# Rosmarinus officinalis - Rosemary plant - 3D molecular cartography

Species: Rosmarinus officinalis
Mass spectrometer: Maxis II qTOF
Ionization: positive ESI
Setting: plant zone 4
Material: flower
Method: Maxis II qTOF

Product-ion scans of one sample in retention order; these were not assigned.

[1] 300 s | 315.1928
**tall [>20%]** 300.0677; 297.1853; 287.2016; 273.1867; 272.0608; 271.0518; 267.1677; 255.1404; 254.0936; 244.1443; 231.1033; 227.1041; 225.1656; 220.8741; 215.1037; 209.0934; 205.1281; 205.0854; 203.1087; 195.0838; 194.9866; 191.1197; 187.1228; 165.0917; 145.0620; 131.0560; 109.8580; 97.1172

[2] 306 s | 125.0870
**tall [>20%]** 125.0690; 125.0321

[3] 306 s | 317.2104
**tall [>20%]** 317.2066; 217.1184; 203.1061; 191.1046
**medium [5-20%]** 295.0738; 264.1084; 257.1506; 247.1192; 231.1297; 215.1031; 192.0961; 186.0741; 149.0586; 110.1392; 95.0843
**short [<5%]** 109.8556

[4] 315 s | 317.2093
**tall [>20%]** 300.1910; 299.2569; 281.2456; 235.2022; 225.0860; 221.1840; 221.1367; 217.1989; 215.1120; 193.1943; 191.1083; 179.1010; 173.1021; 157.0163; 135.1126; 133.0960; 121.0999; 109.1006
**medium [5-20%]** 299.1826; 257.8047; 257.1539; 203.1366; 193.1170
**short [<5%]** 254.0709

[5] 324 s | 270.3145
**tall [>20%]** 229.2145; 229.1543; 189.1263
**medium [5-20%]** 254.9397

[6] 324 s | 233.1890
**tall [>20%]** 233.1915; 217.1694
**medium [5-20%]** 214.0286; 141.0882

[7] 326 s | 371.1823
**tall [>20%]** 371.1776; 353.1801; 345.1663; 341.1338; 323.6745; 323.2043; 322.6791; 322.1722; 307.1668; 288.1353; 215.1004; 196.0844; 183.1166
**medium [5-20%]** 363.1374; 349.9918; 330.1135; 323.1721; 307.0880; 297.1471; 286.1948; 273.0843; 212.0383; 187.0898
**short [<5%]** 252.1385

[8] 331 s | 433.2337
**tall [>20%]** 390.2932; 375.1540; 335.2642; 285.1869; 261.2196; 137.1329; 134.1002
**medium [5-20%]** 350.6953; 338.1444; 257.1860; 165.0583; 153.1864; 151.1436; 149.1340; 98.9871
**short [<5%]** 134.1601

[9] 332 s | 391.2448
**tall [>20%]** 345.6735; 345.1736; 331.1904; 322.6737; 322.1648; 313.1596; 285.1860; 278.1242; 267.1736; 215.1067
**medium [5-20%]** 377.1584; 336.6804; 336.1663; 323.6764; 312.0647; 309.1039; 303.1974; 287.1335; 282.1267; 272.1228; 271.0628; 257.1188; 248.0331; 243.1402; 231.0680; 205.1212; 175.0721; 163.9263

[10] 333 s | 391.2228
**tall [>20%]** 345.1680; 336.6690; 336.1667; 331.1918; 322.1658; 313.1626; 303.1929; 287.1234; 285.1826; 267.1748; 215.1045; 197.0960
**medium [5-20%]** 377.1546; 368.6722; 368.1719; 359.1603; 345.6758; 331.2451; 313.6607; 289.1396; 289.0657; 273.1243; 255.0705; 237.0780; 225.1202; 191.1067; 173.0562; 169.0956

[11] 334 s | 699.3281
**tall [>20%]** 369.1494
**medium [5-20%]** 673.3298; 512.2364; 370.1526
**short [<5%]** 353.2123

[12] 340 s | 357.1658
**tall [>20%]** 357.1658
**medium [5-20%]** 189.0551; 149.0900

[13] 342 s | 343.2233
**tall [>20%]** 343.2278; 219.0938
**medium [5-20%]** 323.1933; 262.2379; 193.1224
**short [<5%]** 340.2163; 193.2164

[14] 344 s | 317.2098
**tall [>20%]** 317.2068; 299.1945; 287.2018; 281.1828; 257.1516; 243.1379; 239.1357; 221.1277; 217.1177; 215.1085; 191.1053
**medium [5-20%]** 285.1856; 281.2065; 261.1509; 233.1165; 213.0873; 210.1087; 203.1053; 201.0889; 197.0903; 187.0732; 185.0962; 183.0724; 178.2106; 165.0874; 157.1158; 154.0756; 152.0613

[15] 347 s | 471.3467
**tall [>20%]** 435.3188; 425.3727; 425.3348; 407.3293; 219.1738; 215.1741; 205.1577; 201.1596; 191.1437; 189.1605; 187.1429; 163.1455; 163.1098; 133.1002; 119.0833
**medium [5-20%]** 453.3167; 436.3198; 391.3376; 367.1482; 245.1540; 241.1922; 213.1626; 207.1853; 203.1788; 203.1420; 173.1332; 111.0799; 107.0791

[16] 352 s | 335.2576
**tall [>20%]** 335.2531; 131.0922; 121.0999
**medium [5-20%]** 318.2155; 314.6941; 257.2336; 125.9160; 107.0896; 75.0407

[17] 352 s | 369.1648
**tall [>20%]** 369.1619; 309.1887
**medium [5-20%]** 325.1764; 199.0574
**short [<5%]** 136.0849

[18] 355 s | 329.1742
**tall [>20%]** 314.0664; 309.9614; 308.2034; 302.1745; 301.1870; 296.0648; 285.7171; 273.1840; 269.6977; 267.1734; 240.1160; 239.1805; 231.0994; 215.1060; 207.1226; 197.0931; 195.1193; 170.9924; 159.0780
**medium [5-20%]** 311.0754

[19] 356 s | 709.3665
**tall [>20%]** 378.1313; 377.1721; 311.2403
**medium [5-20%]** 614.0562; 378.1623; 377.6869; 331.1615

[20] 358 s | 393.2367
**tall [>20%]** 361.1739; 352.1744; 349.7016; 347.6821; 338.6808; 338.1817; 333.2124; 327.1581; 324.1897; 315.1803; 289.1529; 287.1972; 274.2549; 274.0081; 270.0636; 268.1363; 267.1378; 261.0771; 257.1793; 248.1015; 247.0599; 243.0981; 217.1226; 214.0694; 205.1232; 165.0939
**medium [5-20%]** 283.1424; 250.0530

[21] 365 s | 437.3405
**tall [>20%]** 393.3576; 391.3572; 342.1509; 253.2029; 215.1466; 203.2212; 203.1808; 201.1633; 189.1562; 183.1108; 175.1505; 109.0962; 83.0861

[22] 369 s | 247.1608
**tall [>20%]** 206.1411; 124.0887
**medium [5-20%]** 229.1000; 213.1366; 204.2031; 148.0844

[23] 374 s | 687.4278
**tall [>20%]** 369.2026; 342.2093; 341.2411; 341.2060
**medium [5-20%]** 369.2461; 201.1693
**short [<5%]** 360.2184

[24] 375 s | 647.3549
**tall [>20%]** 301.1955; 301.1387
**medium [5-20%]** 342.1661; 300.2563

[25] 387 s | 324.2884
**tall [>20%]** 324.2889; 307.2665; 263.2501
**medium [5-20%]** 306.2831; 287.8445; 284.0224; 280.9518; 247.2408; 213.1828; 197.2465; 195.1775; 98.0594; 71.0834
**short [<5%]** 248.8219; 245.7333

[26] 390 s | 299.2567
**tall [>20%]** 299.2524; 281.2481; 281.1837; 253.2513; 199.1661; 181.1655; 152.0854; 151.1137; 133.1001; 125.1360; 111.1195
**medium [5-20%]** 254.1271; 239.1368; 238.1388; 235.2424; 233.8024; 227.0639; 217.1190; 183.1348; 169.0608; 165.1623; 165.1317; 147.1155; 123.1161; 109.1148; 109.0982; 95.0840; 81.0796

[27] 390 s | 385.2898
**tall [>20%]** 385.2934
**medium [5-20%]** 379.0742; 367.0980; 344.1648; 324.3191; 299.2607; 299.2022; 243.1345; 209.0606; 191.1021

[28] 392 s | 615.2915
**tall [>20%]** 615.2943; 353.1662
**medium [5-20%]** 285.1060

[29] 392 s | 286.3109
**tall [>20%]** 286.3093
**medium [5-20%]** 280.1930; 268.2958; 245.1793; 241.1802; 230.9304; 191.1027; 149.0611; 148.0845; 141.0717
**short [<5%]** 206.1625

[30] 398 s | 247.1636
**tall [>20%]** 247.1644; 124.0865
**medium [5-20%]** 148.0908; 145.1022; 89.0667

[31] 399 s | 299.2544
**tall [>20%]** 299.2529; 281.2489; 263.2372; 125.1372
**medium [5-20%]** 258.2801; 253.2536; 245.2296; 187.1275; 167.1435; 165.1652; 163.1429; 156.0733; 121.0976; 107.0873; 97.0953; 93.0674

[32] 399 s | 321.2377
**tall [>20%]** 321.2400
**medium [5-20%]** 304.2860

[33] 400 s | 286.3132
**tall [>20%]** 286.3124
**medium [5-20%]** 263.1689; 230.1573; 219.0100; 217.1283; 205.1217; 156.0982; 72.0875

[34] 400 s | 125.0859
**tall [>20%]** 125.0860
**medium [5-20%]** 115.7565; 103.4790
**short [<5%]** 82.4766

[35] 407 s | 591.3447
**tall [>20%]** 307.1688
**medium [5-20%]** 505.3137; 308.1740
**short [<5%]** 591.3396; 311.3215

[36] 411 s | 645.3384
**tall [>20%]** 645.3310; 311.1843
**medium [5-20%]** 599.9897; 313.1301

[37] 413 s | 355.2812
**tall [>20%]** 353.0637; 332.3102; 327.1985; 263.2375; 76.0309

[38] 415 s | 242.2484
**tall [>20%]** 166.1841; 166.1585

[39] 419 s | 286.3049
**tall [>20%]** 268.3024; 217.1169; 202.1292; 122.0688; 71.0835

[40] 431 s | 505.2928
**tall [>20%]** 505.2931; 307.1664
**medium [5-20%]** 353.1642; 309.1750; 308.1831; 174.1028; 173.0918
**short [<5%]** 503.5723; 480.5283; 371.1750; 354.1886; 344.8858

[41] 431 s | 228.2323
**tall [>20%]** 228.2319
**medium [5-20%]** 210.2211; 81.0728

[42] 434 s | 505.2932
**tall [>20%]** 505.2979; 369.1635; 307.1697
**medium [5-20%]** 354.1740

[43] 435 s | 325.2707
**tall [>20%]** 325.2730; 325.1765
**medium [5-20%]** 325.2160

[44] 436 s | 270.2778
**tall [>20%]** 270.2762
**medium [5-20%]** 252.2680; 229.2147; 122.1018

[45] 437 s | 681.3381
**tall [>20%]** 681.3364
**medium [5-20%]** 353.1734; 259.0958; 215.1003
**short [<5%]** 519.3294; 369.1666; 351.1605; 316.1099

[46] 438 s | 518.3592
**tall [>20%]** 495.3424; 477.3396
**medium [5-20%]** 498.2371; 496.3463; 495.4000; 478.3427; 424.4267; 338.2977
**short [<5%]** 432.7690

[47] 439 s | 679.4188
**tall [>20%]** 679.4141
**short [<5%]** 602.0276; 457.1607; 379.2616; 161.0980

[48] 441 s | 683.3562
**tall [>20%]** 683.3516
**medium [5-20%]** 369.1667; 355.1913; 353.1735; 351.1581
**short [<5%]** 503.7009; 329.7449; 325.1798; 310.1856; 309.1818; 307.1678; 213.0961; 211.1041

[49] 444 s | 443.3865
**tall [>20%]** 425.3862; 395.3479; 329.2758; 235.2020; 229.1875; 215.1789; 205.1988; 203.1840; 192.1842; 191.1747; 177.1616; 173.1386; 161.1306; 149.1363; 147.1136; 133.1051; 127.1571; 127.1145; 121.1042; 109.1020; 107.0840; 105.0340; 95.0843
**medium [5-20%]** 407.3914; 383.3333; 289.2463; 221.1987; 135.1357

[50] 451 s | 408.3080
**tall [>20%]** 266.1739; 250.1793; 236.1613; 221.1770; 164.1073
**medium [5-20%]** 406.2906; 362.3125; 258.2234; 220.9863; 220.1694; 206.1504; 203.0775; 194.1048; 192.1350; 192.0992; 184.1271; 180.1083; 178.1203; 150.0909; 136.0712; 124.0361; 122.0646; 96.0075; 81.0181
**short [<5%]** 337.3555; 278.2005; 248.1615; 222.1907

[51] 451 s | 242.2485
**tall [>20%]** 242.2504; 224.1656; 189.1281
**medium [5-20%]** 225.1430; 206.1971; 206.1629; 175.1117; 147.0801; 107.0527
**short [<5%]** 208.7829; 160.0904
